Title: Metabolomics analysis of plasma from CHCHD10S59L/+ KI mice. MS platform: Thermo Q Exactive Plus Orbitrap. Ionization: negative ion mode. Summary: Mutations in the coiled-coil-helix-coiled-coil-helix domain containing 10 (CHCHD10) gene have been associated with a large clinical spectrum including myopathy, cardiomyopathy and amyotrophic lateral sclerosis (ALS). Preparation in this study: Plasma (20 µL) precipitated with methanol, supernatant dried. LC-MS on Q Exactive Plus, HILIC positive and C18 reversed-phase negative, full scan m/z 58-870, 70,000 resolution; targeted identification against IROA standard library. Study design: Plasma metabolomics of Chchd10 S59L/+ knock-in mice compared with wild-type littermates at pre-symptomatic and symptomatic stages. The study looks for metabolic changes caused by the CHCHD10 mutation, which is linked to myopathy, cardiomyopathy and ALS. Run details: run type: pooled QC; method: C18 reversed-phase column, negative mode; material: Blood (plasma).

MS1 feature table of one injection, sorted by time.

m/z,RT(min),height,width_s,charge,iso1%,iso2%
114.989,16.19,1.8e5,3,-,-,-
100.932,16.20,2.6e5,12,-,-,-
89.023,16.20,5.9e5,18,-,-,-
84.989,16.20,4.0e5,15,-,-,-
391.226,16.24,2.4e5,28,-,-,-
146.923,16.24,2.0e5,4,-,-,-
114.989,16.24,2.0e5,3,-,-,-
90.932,16.25,4.2e5,32,-,-,-
845.576,16.26,2.5e5,16,-,-,-
146.960,16.27,5.2e5,15,-,-,-
844.572,16.28,5.8e5,12,-,-,-
114.989,16.28,2.0e5,2,-,-,-
173.925,16.30,5.2e5,78,-,-,-
511.328,16.33,2.5e5,13,1,39,-
684.863,16.35,1.6e5,2,-,-,-
114.989,16.35,1.9e5,5,-,-,-
159.946,16.38,2.0e5,32,-,-,-
92.928,16.40,2.0e5,61,-,-,-
747.567,16.40,3.1e5,2,1,39,19
146.923,16.42,1.5e5,8,-,-,-
112.997,16.44,1.6e5,5,-,-,-
668.458,16.45,2.7e5,2,1,48,-
582.511,16.45,5.5e5,2,1,39,-
97.930,16.45,2.8e5,2,-,-,-
101.923,16.45,1.5e5,1,-,-,-
114.989,16.46,1.9e5,6,-,-,-
528.277,16.46,1.6e5,2,-,-,-
514.276,16.46,6.3e5,2,1,43,-
535.386,16.46,4.9e5,2,1,37,17
425.259,16.46,4.3e5,2,-,-,-
224.129,16.46,3.8e5,2,-,-,-
382.236,16.46,3.6e5,2,-,-,-
355.159,16.46,1.7e5,2,-,-,-
100.932,16.47,4.3e5,2,-,-,-
256.156,16.47,4.2e5,3,1,17,-
133.923,16.47,3.8e5,2,-,-,-
134.894,16.47,2.3e5,4,-,-,-
